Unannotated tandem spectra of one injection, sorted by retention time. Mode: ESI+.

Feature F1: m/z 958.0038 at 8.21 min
115.040 (4), 254.966 (5), 467.299 (10), 554.370 (6), 583.895 (5), 612.412 (6), 641.429 (8), 686.450 (5), 724.755 (4), 738.492 (4), 828.577 (4), 898.379 (4), 898.875 (6), 911.634 (6), 913.151 (4), 913.654 (5), 938.640 (6), 958.001 (100)

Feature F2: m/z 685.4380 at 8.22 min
685.438 (100)

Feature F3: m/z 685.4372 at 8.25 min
685.437 (100)

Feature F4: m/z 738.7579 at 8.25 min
380.234 (2), 415.929 (2), 438.283 (2), 554.362 (2), 685.438 (2), 723.994 (10), 724.245 (21), 724.500 (13), 724.748 (9), 724.995 (5), 735.002 (5), 735.254 (15), 735.504 (14), 735.758 (9), 736.010 (4), 736.257 (2), 736.495 (2), 738.756 (100)

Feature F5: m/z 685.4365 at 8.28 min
685.437 (100)

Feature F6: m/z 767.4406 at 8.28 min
102.091 (7), 685.436 (100), 686.440 (49), 687.444 (12), 724.245 (5), 724.496 (5), 764.277 (4)

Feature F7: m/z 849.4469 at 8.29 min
104.956 (5), 186.971 (4), 685.437 (100), 686.440 (43), 687.443 (11)

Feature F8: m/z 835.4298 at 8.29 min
685.437 (100), 686.439 (42), 687.445 (11)

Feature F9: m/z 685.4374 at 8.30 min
685.437 (100)

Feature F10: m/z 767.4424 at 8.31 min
102.091 (7), 685.438 (100), 686.440 (52), 687.443 (10), 724.496 (5)

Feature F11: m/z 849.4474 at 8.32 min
685.437 (100), 686.440 (38), 687.443 (13)

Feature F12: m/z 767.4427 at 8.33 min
102.091 (6), 685.437 (100), 686.440 (48), 687.444 (13), 724.246 (4)

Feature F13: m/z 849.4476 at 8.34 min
685.438 (100), 686.441 (44), 687.443 (12)

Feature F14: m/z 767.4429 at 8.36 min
685.438 (100), 686.441 (48), 687.445 (13)

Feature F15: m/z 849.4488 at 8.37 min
685.438 (100), 686.442 (44), 687.444 (11)

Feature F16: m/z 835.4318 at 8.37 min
685.437 (100), 686.442 (41), 687.445 (12)

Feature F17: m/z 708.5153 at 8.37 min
439.197 (24), 495.262 (91), 496.266 (42), 497.267 (5), 551.329 (100), 552.330 (49), 553.335 (8), 607.392 (76), 608.398 (34), 609.395 (7), 663.454 (44), 664.456 (17), 665.458 (8)

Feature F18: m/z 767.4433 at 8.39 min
102.091 (6), 685.438 (100), 686.442 (50), 687.445 (12)

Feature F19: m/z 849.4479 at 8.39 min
685.437 (100), 686.441 (42), 687.446 (10)

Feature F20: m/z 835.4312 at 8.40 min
685.438 (100), 686.440 (42), 687.443 (11)

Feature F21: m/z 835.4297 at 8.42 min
685.436 (100), 686.438 (43), 687.444 (10)

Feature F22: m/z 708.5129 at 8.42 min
439.197 (18), 440.202 (4), 495.261 (98), 496.265 (30), 497.265 (4), 551.324 (100), 552.327 (35), 553.329 (9), 607.392 (86), 608.395 (43), 609.400 (6), 663.454 (44), 664.454 (27), 665.467 (8)

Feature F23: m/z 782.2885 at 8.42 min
116.109 (35), 124.055 (7), 663.449 (7), 724.252 (10), 724.491 (6), 728.499 (6), 735.248 (8), 738.508 (28), 738.757 (42), 739.008 (40), 739.258 (35), 739.504 (13), 761.024 (6), 764.270 (12), 778.789 (13), 779.036 (7), 779.283 (6), 782.290 (100)

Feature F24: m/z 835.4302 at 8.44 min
685.437 (100), 686.439 (46), 687.443 (12)

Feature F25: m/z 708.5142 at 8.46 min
439.199 (18), 440.196 (6), 495.261 (100), 496.267 (28), 497.269 (12), 551.326 (98), 552.332 (37), 553.331 (8), 607.390 (84), 608.393 (37), 663.455 (55), 664.454 (30), 665.457 (6)

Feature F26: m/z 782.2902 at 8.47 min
116.109 (17), 118.090 (6), 438.278 (5), 724.247 (8), 724.500 (10), 724.746 (8), 738.508 (24), 738.760 (37), 739.009 (40), 739.263 (21), 739.514 (11), 739.763 (8), 764.277 (8), 764.524 (6), 778.790 (10), 779.041 (8), 779.287 (7), 782.290 (100)

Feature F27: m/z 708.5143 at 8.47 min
439.195 (16), 440.201 (6), 495.262 (100), 496.263 (34), 497.270 (4), 551.327 (93), 552.331 (28), 553.327 (5), 607.391 (69), 608.393 (28), 609.396 (9), 663.455 (51), 664.459 (28), 705.376 (4)

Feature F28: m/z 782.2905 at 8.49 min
116.109 (9), 496.325 (7), 723.997 (7), 724.242 (9), 724.494 (8), 738.508 (26), 738.760 (44), 739.008 (36), 739.257 (29), 739.508 (13), 764.019 (6), 764.275 (10), 764.523 (8), 764.772 (6), 778.788 (9), 779.034 (10), 779.532 (8), 782.290 (100)

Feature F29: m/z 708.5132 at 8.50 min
104.955 (6), 175.008 (4), 186.971 (8), 235.968 (5), 439.195 (32), 495.263 (96), 496.267 (40), 497.266 (8), 551.328 (100), 552.330 (32), 553.343 (9), 607.392 (75), 608.392 (25), 609.397 (7), 663.451 (43), 664.454 (23), 665.462 (9), 705.401 (7)

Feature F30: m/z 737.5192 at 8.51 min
467.303 (11), 583.389 (12), 612.413 (11), 641.931 (10), 679.464 (8), 723.995 (35), 724.249 (50), 724.500 (36), 724.754 (19), 724.997 (14), 735.001 (57), 735.104 (11), 735.255 (83), 735.505 (100), 735.756 (46), 735.898 (9), 736.009 (18), 737.519 (12)

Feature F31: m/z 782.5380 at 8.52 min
116.109 (9), 723.995 (7), 724.249 (14), 724.494 (13), 738.509 (37), 738.754 (48), 739.007 (44), 739.260 (37), 739.510 (12), 739.755 (5), 760.774 (8), 764.269 (7), 764.523 (6), 767.787 (6), 778.785 (10), 779.043 (8), 779.277 (10), 782.539 (100)

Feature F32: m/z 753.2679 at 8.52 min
88.073 (7), 685.436 (85), 686.439 (50), 687.442 (15), 724.249 (6), 724.497 (7), 738.502 (26), 738.760 (45), 739.008 (29), 739.259 (18), 739.512 (11), 749.513 (8), 749.761 (35), 750.012 (46), 750.264 (30), 750.510 (11), 750.767 (9), 753.268 (100)

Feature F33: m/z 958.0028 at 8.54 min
172.950 (4), 273.169 (4), 438.785 (5), 467.307 (7), 467.806 (6), 525.351 (8), 554.370 (8), 583.382 (6), 612.907 (4), 641.443 (8), 670.960 (5), 757.523 (6), 899.124 (5), 913.874 (4), 914.631 (4), 958.001 (100)

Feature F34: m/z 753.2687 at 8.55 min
685.438 (74), 686.440 (43), 687.440 (15), 735.000 (10), 735.502 (10), 738.508 (40), 738.757 (54), 739.009 (39), 739.259 (25), 739.511 (10), 749.512 (9), 749.763 (49), 750.015 (56), 750.266 (42), 750.516 (15), 750.769 (11), 751.017 (10), 753.268 (100)

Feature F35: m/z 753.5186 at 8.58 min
88.073 (10), 685.437 (74), 686.440 (37), 687.448 (10), 724.493 (8), 735.251 (13), 735.506 (9), 738.505 (40), 738.756 (52), 739.006 (43), 739.261 (27), 739.510 (15), 749.760 (21), 750.016 (38), 750.267 (30), 750.515 (19), 750.770 (12), 753.519 (100)

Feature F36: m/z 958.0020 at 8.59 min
233.153 (8), 351.218 (13), 371.236 (6), 438.275 (8), 467.302 (11), 496.326 (7), 554.870 (7), 583.391 (8), 641.424 (8), 670.456 (6), 685.443 (8), 757.518 (6), 782.275 (9), 795.543 (7), 898.363 (7), 898.640 (10), 912.631 (6), 958.005 (100)

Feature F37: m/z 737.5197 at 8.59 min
467.304 (17), 525.346 (11), 554.367 (16), 583.891 (13), 612.424 (15), 641.433 (14), 723.995 (22), 724.244 (41), 724.495 (45), 724.750 (29), 725.000 (11), 734.904 (14), 735.003 (51), 735.103 (13), 735.253 (82), 735.506 (100), 735.756 (45), 735.999 (28)

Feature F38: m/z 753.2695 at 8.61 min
685.437 (54), 686.440 (24), 687.442 (7), 724.497 (9), 735.007 (6), 735.255 (8), 735.500 (8), 738.507 (31), 738.756 (45), 739.008 (37), 739.258 (19), 739.509 (13), 749.511 (13), 749.763 (45), 750.018 (45), 750.267 (23), 750.516 (22), 753.268 (100)

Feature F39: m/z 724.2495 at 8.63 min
685.439 (100), 686.441 (39), 687.445 (8), 724.249 (32)

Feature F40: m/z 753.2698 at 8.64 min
88.073 (5), 685.439 (53), 686.443 (21), 687.440 (5), 724.246 (6), 735.008 (5), 738.508 (28), 738.757 (41), 739.007 (29), 739.258 (20), 739.517 (8), 749.516 (10), 749.765 (46), 750.017 (32), 750.266 (32), 750.525 (11), 750.766 (6), 753.269 (100)

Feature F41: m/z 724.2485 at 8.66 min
685.438 (100), 686.441 (38), 687.445 (7), 724.248 (35)

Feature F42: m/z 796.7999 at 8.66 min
738.510 (19), 738.759 (28), 739.012 (20), 749.755 (20), 753.016 (43), 753.270 (42), 753.521 (34), 753.772 (31), 754.022 (17), 782.036 (28), 782.286 (39), 782.540 (31), 782.791 (30), 793.052 (15), 793.298 (27), 793.547 (46), 793.799 (30), 796.801 (100)

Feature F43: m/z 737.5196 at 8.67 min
467.302 (17), 525.848 (18), 554.369 (27), 583.391 (17), 612.922 (15), 641.431 (21), 723.996 (52), 724.247 (54), 724.499 (51), 724.750 (39), 725.006 (15), 734.895 (17), 735.006 (59), 735.104 (18), 735.252 (98), 735.505 (100), 735.749 (48), 735.999 (35)

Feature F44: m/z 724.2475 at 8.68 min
685.437 (100), 686.441 (38), 687.444 (7), 724.247 (31)

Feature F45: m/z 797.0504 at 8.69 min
738.757 (27), 739.015 (19), 739.263 (14), 750.020 (14), 753.016 (26), 753.268 (53), 753.521 (44), 753.769 (22), 782.037 (26), 782.294 (41), 782.537 (27), 782.791 (25), 783.043 (18), 793.299 (18), 793.550 (34), 793.794 (19), 794.047 (21), 797.049 (100)

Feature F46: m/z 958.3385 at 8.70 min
157.093 (7), 254.961 (7), 380.238 (7), 438.782 (7), 467.303 (11), 496.326 (7), 554.373 (9), 583.385 (12), 612.412 (8), 699.473 (8), 737.493 (6), 845.079 (7), 912.888 (9), 913.128 (7), 913.385 (9), 913.882 (8), 955.888 (6), 958.338 (100)

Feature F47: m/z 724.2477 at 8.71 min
685.437 (100), 686.441 (42), 687.444 (9), 724.248 (40)

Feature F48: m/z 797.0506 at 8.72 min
738.504 (14), 738.754 (15), 739.005 (13), 739.262 (13), 753.017 (32), 753.263 (39), 753.519 (34), 753.771 (22), 782.041 (15), 782.291 (34), 782.542 (31), 782.791 (17), 783.041 (13), 793.291 (12), 793.546 (23), 793.789 (19), 794.053 (18), 797.053 (100)

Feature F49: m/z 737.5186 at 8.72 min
380.236 (17), 409.252 (29), 467.305 (20), 496.326 (18), 525.338 (15), 554.368 (15), 583.893 (26), 612.913 (17), 724.000 (47), 724.247 (74), 724.496 (66), 724.748 (34), 735.004 (69), 735.114 (26), 735.257 (100), 735.506 (91), 735.754 (66), 736.008 (26)

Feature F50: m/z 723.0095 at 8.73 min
685.437 (100), 686.441 (37), 687.442 (5)

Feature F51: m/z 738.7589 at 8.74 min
380.237 (3), 409.260 (2), 415.934 (2), 438.283 (3), 438.784 (2), 467.307 (2), 496.330 (2), 525.348 (3), 583.386 (3), 641.440 (2), 723.996 (10), 724.245 (14), 724.496 (11), 724.753 (6), 735.250 (7), 735.503 (9), 735.760 (7), 738.759 (100)

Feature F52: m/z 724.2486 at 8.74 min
685.438 (100), 686.442 (36), 687.443 (6), 724.247 (39)

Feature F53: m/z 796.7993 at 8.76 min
738.754 (20), 739.008 (18), 739.259 (19), 750.020 (13), 753.019 (31), 753.269 (42), 753.520 (46), 753.771 (24), 782.038 (25), 782.294 (22), 782.541 (33), 782.792 (27), 793.300 (23), 793.554 (32), 793.794 (16), 794.045 (23), 794.301 (13), 796.801 (100)

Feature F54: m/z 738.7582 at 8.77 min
409.258 (3), 438.282 (3), 454.964 (2), 496.325 (4), 525.345 (3), 554.370 (3), 612.422 (3), 723.999 (10), 724.248 (15), 724.498 (12), 724.747 (6), 725.007 (3), 735.250 (7), 735.501 (11), 735.759 (5), 736.008 (2), 736.496 (3), 738.758 (100)

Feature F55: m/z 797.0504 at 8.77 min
738.504 (19), 738.755 (16), 739.014 (14), 739.265 (12), 753.015 (44), 753.268 (46), 753.521 (24), 753.772 (16), 761.025 (10), 775.278 (11), 782.040 (17), 782.292 (32), 782.538 (26), 782.791 (24), 793.297 (14), 793.548 (23), 793.794 (17), 797.050 (100)

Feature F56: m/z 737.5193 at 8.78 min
467.303 (15), 493.326 (19), 493.658 (14), 496.331 (18), 554.379 (16), 583.393 (14), 612.413 (16), 641.426 (13), 724.001 (26), 724.246 (46), 724.495 (60), 724.745 (37), 725.002 (13), 735.002 (51), 735.255 (83), 735.503 (100), 735.760 (38), 736.006 (29)

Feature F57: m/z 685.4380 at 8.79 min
685.438 (100)

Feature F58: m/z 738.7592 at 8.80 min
409.259 (3), 435.276 (3), 467.297 (3), 512.669 (2), 583.385 (2), 612.408 (3), 612.912 (2), 723.994 (6), 724.250 (14), 724.497 (11), 724.747 (6), 725.002 (3), 735.001 (4), 735.256 (8), 735.505 (8), 735.758 (5), 736.007 (2), 738.758 (100)

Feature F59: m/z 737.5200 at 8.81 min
409.258 (23), 435.287 (19), 438.278 (17), 525.346 (18), 583.391 (23), 641.430 (18), 699.481 (20), 723.997 (54), 724.249 (42), 724.496 (71), 724.745 (37), 725.002 (27), 735.000 (65), 735.104 (20), 735.254 (100), 735.505 (84), 735.761 (48), 736.006 (20)

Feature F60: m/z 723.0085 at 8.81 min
685.438 (100), 686.441 (36), 687.441 (5)

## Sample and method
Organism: Paenibacillus
MS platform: impact HD
Preparation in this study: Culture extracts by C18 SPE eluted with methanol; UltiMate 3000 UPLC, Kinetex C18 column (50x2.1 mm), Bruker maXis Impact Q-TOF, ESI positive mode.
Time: 96 h
Medium: Nutrient Broth
Material: bacterial culture extract
Treatment: coffee extract
Dataset: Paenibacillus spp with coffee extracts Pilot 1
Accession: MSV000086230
